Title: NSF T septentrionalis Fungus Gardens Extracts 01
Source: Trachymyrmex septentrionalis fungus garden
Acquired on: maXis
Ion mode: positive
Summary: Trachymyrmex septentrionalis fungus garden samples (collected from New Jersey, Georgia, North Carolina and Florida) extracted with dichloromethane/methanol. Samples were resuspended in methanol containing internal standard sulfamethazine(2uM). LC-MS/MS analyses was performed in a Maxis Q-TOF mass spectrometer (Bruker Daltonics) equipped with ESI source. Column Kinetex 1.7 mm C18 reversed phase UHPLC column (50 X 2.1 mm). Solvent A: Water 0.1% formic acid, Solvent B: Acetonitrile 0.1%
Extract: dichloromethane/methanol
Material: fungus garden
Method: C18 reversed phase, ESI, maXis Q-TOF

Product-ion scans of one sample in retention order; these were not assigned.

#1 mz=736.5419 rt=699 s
216.9855 6
327.0840 8
377.1437 5
410.1454 6
453.2152 18
454.2229 5
467.2390 6
575.4988 6
579.3627 18
580.3788 6
581.3654 5
593.3810 26
594.3799 24
595.3824 8
719.5162 100
720.5217 50
721.5394 14
733.6296 5

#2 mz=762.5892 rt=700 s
397.3690 8
448.3567 11
453.2201 22
492.3299 17
494.3530 12
504.3969 8
579.3619 55
580.3599 18
606.4862 13
650.4574 20
651.4760 18
705.5031 100
706.5015 26
719.5106 12
759.4601 19
760.4608 10
760.5744 18
762.5867 86

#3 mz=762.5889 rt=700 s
306.1353 12
392.3065 13
453.2219 18
579.3588 30
580.3770 20
606.4776 13
607.4817 10
618.9530 8
650.4693 30
705.4973 62
706.5090 28
719.5101 8
721.4703 10
759.6459 10
760.5010 10
760.6113 13
760.6503 9
762.5898 100

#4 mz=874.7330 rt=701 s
173.1196 12
175.1529 10
242.0230 8
287.1989 8
301.2580 8
309.2775 93
310.2833 23
311.2935 100
312.3063 20
742.4988 7
813.6046 8
822.5729 9
831.3420 8
844.0857 10
871.7138 7
872.6359 11
872.8066 8
874.7438 7

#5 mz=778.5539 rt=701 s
200.1102 11
205.0840 13
359.0235 11
370.1427 10
554.0057 15
563.3766 9
579.3563 12
580.3637 18
589.4633 9
593.3726 15
594.3836 18
693.9847 20
718.5905 38
719.5156 100
719.5958 17
720.5142 37
721.5140 11
742.4949 14

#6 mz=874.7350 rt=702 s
283.2651 7
284.2693 10
309.2784 89
310.2788 30
311.2940 100
312.2955 32
369.2350 10
372.2394 8
459.2786 6
562.5217 6
741.5013 7
742.4721 7
807.6380 7
808.6645 7
871.5783 7
872.5569 8
873.0723 8
874.7425 11

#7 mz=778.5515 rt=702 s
184.0696 8
233.1712 10
281.1545 10
327.0889 13
345.9874 9
394.3333 9
467.0216 8
467.2464 17
579.3546 32
593.3670 43
594.3779 19
718.5823 19
719.5123 100
720.5190 72
721.5251 18
741.4976 16
775.6177 9
776.6261 10

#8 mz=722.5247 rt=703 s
327.0792 13
453.2174 55
454.2234 16
467.2436 6
579.3609 86
580.3597 16
581.3651 6
593.3732 15
594.3804 9
705.5016 100
706.5032 41
707.5026 11
718.6036 10
719.5148 14
719.5977 13
719.8355 6
720.5194 27
720.6052 9

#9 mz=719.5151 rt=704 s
195.0028 85
207.2086 12
327.0761 21
453.2163 61
454.2183 13
461.2044 11
467.2343 27
523.4665 32
524.4753 16
579.3576 86
580.3566 16
593.3751 27
594.3869 17
705.5035 100
706.4997 23
716.6040 13
717.4498 9
719.5188 65

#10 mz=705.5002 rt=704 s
219.1678 14
236.1267 13
255.2253 18
285.0054 14
327.0742 20
449.1979 18
453.2145 100
463.3604 19
551.5034 22
579.3596 87
579.4175 15
580.3611 43
581.3536 17
584.8981 14
589.5130 13
647.5715 15
702.5257 13
705.5038 77

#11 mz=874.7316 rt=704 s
283.2595 7
309.2761 100
309.3667 7
310.2809 20
311.2911 83
312.2930 26
349.1275 7
520.3794 7
607.3879 7
621.4145 7
655.5617 8
741.4993 12
745.4382 8
761.5120 6
838.6179 7
870.6512 7
872.7514 11
873.0916 6

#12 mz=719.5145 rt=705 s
195.0032 84
327.0758 14
453.2163 55
454.2162 11
467.2364 23
468.2411 8
493.2496 9
523.4752 25
524.4742 18
579.3575 100
580.3593 17
593.3735 60
594.3701 14
705.5025 85
706.5042 21
716.6078 7
717.4834 13
719.5078 31

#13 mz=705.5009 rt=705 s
251.0441 17
269.1594 19
300.0568 14
327.0740 44
355.0735 23
378.0409 14
405.3646 13
453.2215 62
454.2238 16
551.5058 22
579.3569 100
580.3718 23
581.3689 13
591.4931 13
611.4760 15
687.4625 14
702.6057 15
705.4975 62

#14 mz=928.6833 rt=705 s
276.0627 5
285.0864 5
313.1012 6
323.1139 6
335.0315 6
362.1609 7
363.1647 5
380.1755 10
381.1699 7
646.4872 5
800.6821 5
865.5037 6
867.6619 5
868.6808 5
925.5388 20
926.5469 27
926.6617 36
928.6851 100

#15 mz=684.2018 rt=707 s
224.0659 11
225.0418 32
239.0948 58
281.0518 18
285.0076 39
299.0602 28
341.0179 70
342.0155 13
355.0678 60
356.0706 20
359.0279 100
360.0337 24
361.0242 18
400.9874 13
402.9799 10
418.9996 14
429.0847 28
430.0894 20

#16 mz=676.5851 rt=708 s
269.2299 5
312.1881 5
330.1793 4
331.1843 5
383.3628 7
386.2904 4
389.2007 6
422.3624 7
422.4643 5
462.2446 4
493.4485 5
495.2676 4
605.4888 6
623.6414 4
658.5790 4
659.5834 4
673.5981 5
676.5807 100

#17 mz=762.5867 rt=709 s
306.1454 5
380.2343 4
419.2576 5
493.3408 4
502.3174 5
538.3452 6
579.3522 5
593.3709 5
650.4636 25
651.4644 8
652.4654 5
705.4956 5
719.5236 11
719.5744 5
720.5222 6
759.5890 6
760.4644 6
762.5897 100

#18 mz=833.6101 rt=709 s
196.1156 6
285.0941 12
300.0667 6
360.1876 7
666.4639 6
676.5388 8
676.5668 10
705.5012 16
719.5143 12
720.5123 8
721.4821 12
771.5650 9
773.5815 12
774.6029 7
815.0525 7
831.5954 32
832.0910 8
833.6106 100

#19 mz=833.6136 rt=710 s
267.0891 15
268.1056 6
285.0925 9
309.2767 12
311.2955 12
331.2133 6
355.0662 7
448.1688 5
580.3484 5
706.5061 6
719.5181 7
720.5279 5
773.5872 11
774.5941 11
775.5912 7
831.5938 18
831.6312 13
833.6097 100

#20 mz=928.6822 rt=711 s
252.9840 3
295.0754 4
352.0706 4
360.1517 4
362.1633 7
363.1605 5
381.1593 3
395.2380 4
461.4245 3
617.5089 4
800.6744 3
816.5569 4
845.6055 3
925.5341 12
925.7012 6
926.5663 10
926.6688 13
928.6854 100

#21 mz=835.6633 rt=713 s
301.0551 6
327.0836 7
507.3542 6
557.4053 6
603.3837 7
707.5203 8
719.5118 16
720.6250 10
723.4825 6
727.4976 6
735.5859 6
774.6316 6
774.6794 6
831.6205 10
832.5898 12
832.6217 14
833.6204 39
835.6628 100

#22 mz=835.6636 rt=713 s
254.9928 7
267.0887 9
290.1357 5
309.2745 10
311.2928 5
360.0321 4
369.2661 4
451.2330 4
580.3849 5
719.5161 10
720.5176 8
759.4326 3
773.6057 8
816.4971 5
831.5999 12
832.6210 10
833.6094 26
835.6604 100

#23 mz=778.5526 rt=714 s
300.0693 12
327.0792 14
438.2852 11
579.3615 22
593.3715 25
594.3372 12
621.4798 13
693.9819 12
719.5123 100
720.5264 27
720.6274 61
721.5196 15
721.6152 25
722.6237 16
730.5626 11
741.4973 18
741.5467 15
742.5119 14

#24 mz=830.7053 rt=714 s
221.0768 14
247.0698 15
265.0727 14
267.0865 40
280.2652 14
281.2718 12
285.1009 18
300.1222 14
307.2545 14
309.2781 71
310.2809 16
311.2939 100
312.2916 47
355.0607 13
545.4584 12
579.3624 15
705.5108 24
706.4958 23

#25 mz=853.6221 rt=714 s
271.2408 8
355.0649 10
425.2994 8
445.0915 8
511.3694 7
597.4784 12
687.5755 8
706.5040 12
720.6044 7
742.5526 7
799.6962 9
807.9885 28
832.6578 7
849.6578 14
850.6620 22
851.5435 11
851.6734 29
853.6323 100

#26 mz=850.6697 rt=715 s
196.1705 13
299.0580 22
330.1495 11
432.0905 12
575.4902 14
580.3673 22
593.3831 16
705.5004 29
706.5019 23
719.5107 15
720.5145 11
721.6127 20
808.0051 47
831.6366 22
847.6075 21
847.6658 13
848.6459 94
850.6693 100

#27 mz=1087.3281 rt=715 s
221.0810 33
237.0793 57
239.0878 29
281.0480 25
286.0278 17
297.0842 15
299.0599 34
355.0703 100
356.0660 54
357.0732 20
359.0365 17
373.0817 20
373.1075 15
415.0452 26
416.0339 24
429.0877 41
431.0776 20
495.1863 15

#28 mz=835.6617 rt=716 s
175.1353 6
284.2700 6
309.2755 9
362.1985 6
429.0963 6
453.2156 8
460.2863 6
705.5000 10
716.5878 7
720.5121 11
720.5993 12
721.6442 8
773.6083 6
832.5872 8
832.6353 8
832.7148 6
833.6060 53
835.6625 100

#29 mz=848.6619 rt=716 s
356.0615 9
383.2487 10
520.3781 9
578.4996 9
579.3626 17
660.0073 9
673.4634 9
705.5145 43
720.6158 24
734.6779 16
738.5259 9
807.6136 9
808.0054 24
809.0037 16
831.6456 15
845.6008 16
846.6215 16
848.6657 100

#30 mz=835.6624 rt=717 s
265.0696 13
267.0869 19
309.2805 14
355.0666 20
397.2310 13
453.2214 13
483.2949 15
535.4834 14
719.5208 19
720.6142 26
721.6098 18
743.0084 12
831.6042 30
832.6050 13
832.6403 18
833.6125 99
833.6970 17
835.6595 100

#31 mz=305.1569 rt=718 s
184.1097 8
192.8711 10
221.8629 7
280.1847 13
303.1384 7
305.1568 100

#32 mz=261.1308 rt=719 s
219.1201 11
261.1311 100

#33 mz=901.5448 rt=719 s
182.0930 6
182.1955 6
341.1248 6
380.1743 7
482.2730 5
531.2356 10
572.3818 5
591.2577 55
592.2734 25
823.5170 8
867.5628 7
883.5251 21
883.5624 16
884.5388 15
884.8976 7
885.5547 11
886.5511 9
901.5513 100

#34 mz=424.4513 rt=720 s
283.2812 2
284.3218 2
298.3051 2
326.0029 3
339.2021 3
340.3492 3
381.2604 2
406.1099 3
407.2728 2
421.5135 1
422.2668 4
424.4521 100

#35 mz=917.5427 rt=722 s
373.2111 21
517.2371 29
552.2322 44
575.2665 16
579.2128 22
580.2298 26
595.2532 27
605.2820 18
621.2313 17
639.2467 100
640.2505 67
739.4481 27
740.4645 16
789.9868 21
899.5542 44
900.5513 27
915.6761 17
917.5417 34

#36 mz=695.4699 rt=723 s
191.1789 9
254.1790 9
270.0924 9
317.2498 12
382.2824 10
407.2802 10
523.4742 100
523.6207 9
524.4778 30
551.5022 23
552.5128 12
575.5056 61
576.4977 11
577.5128 50
597.4865 63
599.4886 17
692.4644 11
695.4702 11

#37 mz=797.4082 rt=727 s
170.0833 5
194.9962 4
197.0803 5
198.9731 15
406.9354 5
408.8120 5
436.1339 4
534.9598 4
612.5043 4
632.5610 5
736.4860 7
737.4890 7
739.4492 100
740.4485 30
741.4518 12
786.0891 4
793.5005 8
794.9513 7

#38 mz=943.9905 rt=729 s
239.9922 7
265.2521 16
282.2811 10
306.0451 7
370.0337 8
536.9365 8
596.7331 8
601.9176 7
646.6045 11
647.6212 14
664.6281 44
665.6334 8
682.6335 100
683.6366 54
684.6426 32
739.4497 16
740.4415 11
943.9888 42

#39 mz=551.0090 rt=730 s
233.8093 53
300.9693 41
313.2850 50
319.9401 39
367.4422 44
385.9594 45
393.2223 75
424.4597 100
424.9804 50
425.9798 71
431.9988 39
453.3427 40
453.9629 48
454.9706 47
455.2287 39
480.4548 50
510.9866 56
545.9884 68

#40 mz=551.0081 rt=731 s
256.9628 53
280.9338 58
285.0242 49
319.9901 66
320.1180 44
330.0271 45
341.9483 49
366.9200 43
377.4395 56
391.0837 48
397.9669 65
399.9558 55
433.9385 60
441.5065 67
462.2250 45
471.9918 100
499.4707 45
527.9799 44

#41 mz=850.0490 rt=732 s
237.8640 3
299.2549 45
300.2573 7
309.8345 3
325.2749 3
476.1022 3
514.8525 3
525.5012 3
573.8878 3
575.5113 3
576.5078 3
580.6870 4
645.6334 3
686.7896 3
705.3173 3
808.0071 100
808.9987 12
810.0062 5

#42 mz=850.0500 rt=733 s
219.9016 3
230.0441 3
299.2549 36
300.2574 14
483.7077 3
523.4747 4
552.9984 3
581.8119 3
587.5174 3
591.7731 3
608.2679 4
621.2872 3
667.1119 3
675.9832 3
682.9373 3
759.1851 3
807.9963 100
808.9982 23

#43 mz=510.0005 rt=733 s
198.9678 31
235.9752 39
312.9622 36
325.0123 31
337.9683 39
339.9920 41
348.1078 37
377.4660 49
377.9105 31
381.8078 38
386.4728 42
395.4778 100
402.1682 31
424.4777 50
424.9802 39
433.4821 36
433.9357 32
442.4812 54

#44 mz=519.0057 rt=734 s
230.9397 28
240.1312 26
312.9688 36
351.9576 28
368.9372 34
368.9667 29
371.8039 27
379.9903 33
395.4854 100
395.6654 29
424.9742 47
442.4924 60
443.4972 33
451.4905 51
480.5162 34
489.4923 27
498.5101 46
507.4879 44

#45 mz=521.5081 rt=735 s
207.2037 12
214.9202 13
265.2463 13
287.9999 16
312.3866 13
336.3712 12
368.9655 15
386.4773 75
395.4824 79
395.9935 13
404.4861 15
422.1986 13
424.4754 100
433.4776 42
442.4855 23
443.3210 14
451.4872 15
480.4828 25

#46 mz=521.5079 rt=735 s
312.9611 35
368.9662 19
376.9883 15
386.4756 74
386.9801 24
395.4809 100
404.4813 37
414.4772 26
424.4685 47
433.4768 30
442.4913 29
443.5037 15
451.4906 62
451.9893 22
452.0621 18
456.9333 15
489.4847 21
498.4871 14

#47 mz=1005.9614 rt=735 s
185.0769 16
250.1191 16
250.9402 32
404.7845 15
446.1572 16
495.2155 15
639.9374 14
715.5016 18
792.4411 17
856.9723 19
922.0129 42
932.8120 15
943.9902 97
944.9755 18
945.0294 29
994.0972 14
1000.5707 20
1005.9643 100

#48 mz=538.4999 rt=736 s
214.9180 100
342.0420 68
350.2581 63
372.6888 58
387.7751 77
432.2287 72
433.4749 72
433.9525 58
451.3168 63
461.7281 58
464.9933 56
472.1176 67
480.4768 55
482.7331 54
487.0368 66
499.9946 58
515.7504 70
520.7173 56

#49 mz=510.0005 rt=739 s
210.9670 42
311.9748 35
321.9622 45
340.9829 35
356.7540 33
361.4279 34
376.4659 47
377.9811 33
386.4760 100
396.7474 56
412.9378 33
424.4732 73
433.4712 55
442.4834 36
451.4897 63
480.4766 33
489.4898 58
507.4975 53

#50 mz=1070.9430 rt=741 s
529.2007 13
554.7448 17
769.1082 20
820.6614 15
846.6677 17
921.9995 42
922.9966 19
965.2608 13
978.5953 17
1011.9113 100
1012.9054 24
1013.8862 24
1027.9110 19
1029.9147 62
1030.9275 21
1047.9274 52
1049.9335 17
1066.9683 19

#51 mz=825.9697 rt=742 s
238.8841 6
260.8820 6
443.9188 5
445.0159 5
566.5428 4
574.6819 6
604.6941 5
634.1754 5
669.4120 6
681.7333 7
693.9582 7
701.2512 5
739.8456 9
755.8460 8
822.0193 7
822.0673 5
823.0357 11
825.9700 100

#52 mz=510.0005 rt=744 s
243.9140 30
262.8673 21
329.3857 24
377.9834 23
386.4669 28
404.4839 46
411.8983 21
421.5002 23
424.4847 46
424.9763 42
432.8545 21
433.4878 40
442.4911 100
451.4861 67
451.5240 28
451.9945 24
480.4765 24
498.4792 21

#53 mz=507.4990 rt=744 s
216.9500 62
228.8534 61
304.8690 72
330.9775 70
355.3098 82
390.7741 65
395.4790 100
396.4798 85
397.7936 54
414.2820 72
417.6975 58
417.7697 79
433.9391 65
442.4854 97
449.9057 55
471.9843 62
478.7857 59
480.4694 91

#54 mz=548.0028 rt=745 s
254.9734 77
358.2384 69
362.8200 66
365.9550 72
367.4535 66
369.7804 58
376.4653 73
397.0946 59
409.3887 62
428.7429 60
431.5178 68
441.5014 89
451.4898 68
453.9475 63
454.9418 100
482.9980 57
497.4720 83
545.9507 88

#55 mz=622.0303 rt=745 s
244.9078 9
320.8286 8
329.6507 9
339.2745 13
354.9745 12
430.7834 8
456.7227 9
473.2225 13
475.9948 9
477.0240 12
478.7479 12
502.8486 9
506.4110 9
530.1672 8
540.0084 18
552.8489 10
558.0332 10
622.0304 100

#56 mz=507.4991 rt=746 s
226.0203 56
247.9924 52
255.9557 63
356.7761 60
364.7792 57
376.3530 55
386.9707 61
390.3277 56
395.4822 100
404.4913 59
414.4641 51
421.8721 68
424.5013 57
427.7022 55
442.4893 51
464.2150 66
464.7405 54
489.0045 57

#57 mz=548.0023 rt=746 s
207.9754 63
365.4510 45
368.4524 73
371.0137 52
375.9960 50
386.4738 63
394.4728 72
394.8023 58
395.8952 57
406.9630 50
407.8736 46
431.9604 53
432.0135 83
432.7846 67
462.9612 55
465.3775 49
470.4732 54
545.9568 100

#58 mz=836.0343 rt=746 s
283.1756 9
459.9384 13
510.7827 8
545.8791 9
573.7905 8
581.9365 11
583.7314 13
604.9100 10
612.8027 8
675.9736 9
676.3248 11
677.4819 9
686.8882 8
697.2571 8
739.0440 8
746.9515 8
808.0069 100
836.0357 45

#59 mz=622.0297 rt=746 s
188.9209 13
196.9578 10
271.8994 10
272.8554 10
336.0031 9
336.8710 9
338.9553 10
340.9417 9
359.8522 13
368.9620 11
389.9463 9
396.7675 13
419.9345 8
478.0016 10
479.9244 8
549.7363 10
607.6108 13
622.0337 100

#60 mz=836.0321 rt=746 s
197.1336 11
276.9680 11
294.8975 10
453.8439 11
475.4208 9
480.1677 12
488.7449 9
496.4493 8
571.7185 10
574.9325 8
579.5660 8
590.8217 8
628.7506 9
654.0746 11
735.8497 10
807.9994 87
808.9957 34
836.0267 100

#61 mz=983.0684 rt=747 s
340.7998 6
420.3641 8
430.2217 7
480.4878 6
489.0486 6
510.0013 6
677.9784 5
745.8654 5
746.8611 6
752.5502 6
774.8386 7
793.5280 5
921.8939 5
922.0087 100
922.4097 8
923.0288 17
943.9949 19
961.5414 6

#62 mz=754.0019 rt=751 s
270.9473 10
295.9963 10
345.9537 9
492.9062 13
510.5989 8
516.3058 13
565.6461 12
565.8433 9
589.7547 12
604.8844 8
605.7755 8
638.9053 10
648.5187 15
655.9744 8
711.9597 100
713.9463 29
714.0184 11
726.7383 8

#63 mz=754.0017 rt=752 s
210.9540 10
290.8309 14
396.8297 17
423.8553 13
439.7584 16
534.9480 12
553.0647 16
570.7105 16
575.7855 12
583.7275 10
597.8137 11
622.6112 10
657.3482 10
711.9694 100
712.0524 12
712.9885 14
713.9047 15
713.9533 35

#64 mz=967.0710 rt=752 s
317.1715 7
375.3658 7
408.8221 8
413.3682 8
433.4788 8
473.8088 6
496.7711 6
553.9139 5
555.1525 9
569.9106 7
658.1569 6
771.7672 5
790.0012 7
827.9946 6
880.7175 6
922.0049 100
922.1016 8
923.0054 14

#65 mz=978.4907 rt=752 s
342.0262 11
359.2139 12
379.3300 14
424.9216 16
473.0121 11
512.7729 13
601.7357 21
635.7612 18
668.8117 9
671.6978 14
677.9661 12
679.0198 12
690.9251 9
765.3250 11
828.6857 12
868.6356 11
922.0211 100
967.9894 12

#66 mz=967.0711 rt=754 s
283.9528 12
331.0793 8
380.8554 11
636.1827 14
651.1916 9
671.7047 7
671.7659 11
678.0125 8
755.6168 7
759.1703 8
788.6891 10
822.6440 10
828.8168 8
868.6426 7
868.7126 11
902.0216 7
922.0074 100
923.0084 29

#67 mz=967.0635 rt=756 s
355.9725 9
358.9644 12
420.7031 13
432.8255 11
452.3964 10
519.5084 9
562.9518 9
627.2668 13
744.1575 18
778.6320 11
784.7380 10
789.9839 12
859.2609 17
883.0043 12
902.0204 12
922.0040 100
923.0097 24
950.9902 16

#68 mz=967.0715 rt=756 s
302.8412 11
365.4492 20
414.3745 13
536.2537 11
570.7650 15
598.8452 14
617.8402 10
776.5652 14
786.8361 10
789.9816 20
790.0227 14
790.9936 13
791.6043 16
827.9542 10
922.0184 100
923.0249 26
925.0495 11
926.7354 10

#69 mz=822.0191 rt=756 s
299.9232 23
330.9639 27
337.0101 23
418.8214 24
492.9154 18
524.8417 19
529.7741 18
530.8497 22
553.3350 26
566.7963 19
574.7704 36
602.6098 19
618.6216 24
622.4180 28
650.7654 20
664.1268 24
665.0671 21
822.0181 100

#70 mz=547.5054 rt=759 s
262.9613 52
300.3641 89
337.0791 49
350.8297 84
367.3426 90
386.9252 47
394.4737 93
396.0845 55
407.1353 100
413.0236 68
422.9298 53
446.9412 75
451.4898 61
461.9308 50
462.4673 73
476.3609 60
485.9049 47
509.8745 52

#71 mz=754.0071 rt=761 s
232.9789 16
233.9213 9
281.1424 9
422.8282 10
451.8676 12
457.7454 8
462.8919 15
499.9020 10
530.8832 10
539.9181 12
544.7884 11
566.9699 9
569.3347 10
581.3131 10
639.0396 13
673.8006 9
711.9549 100
713.9506 56

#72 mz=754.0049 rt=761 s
231.8935 12
312.9246 17
394.0001 20
428.4348 16
446.7552 10
464.7913 13
487.7018 17
504.8994 11
545.8881 12
568.6936 16
569.0532 10
622.7672 10
631.9556 20
641.9301 12
688.9758 12
711.9566 100
712.9467 66
713.9557 53

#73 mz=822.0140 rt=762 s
420.8708 67
429.0372 77
469.7503 75
475.0428 62
553.7133 32
580.9295 55
581.9340 96
586.8201 43
588.8035 70
592.0396 59
624.6944 73
626.1462 39
636.6188 100
652.7841 78
693.9423 79

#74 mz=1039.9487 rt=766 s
392.3565 12
416.4748 18
727.5195 18
790.0044 12
790.2307 17
813.0120 19
858.7693 18
862.6297 16
881.9559 13
922.0201 43
977.9177 23
977.9597 38
979.9150 14
993.9494 16
995.9728 14
1021.9371 100
1022.9830 13
1039.9498 53
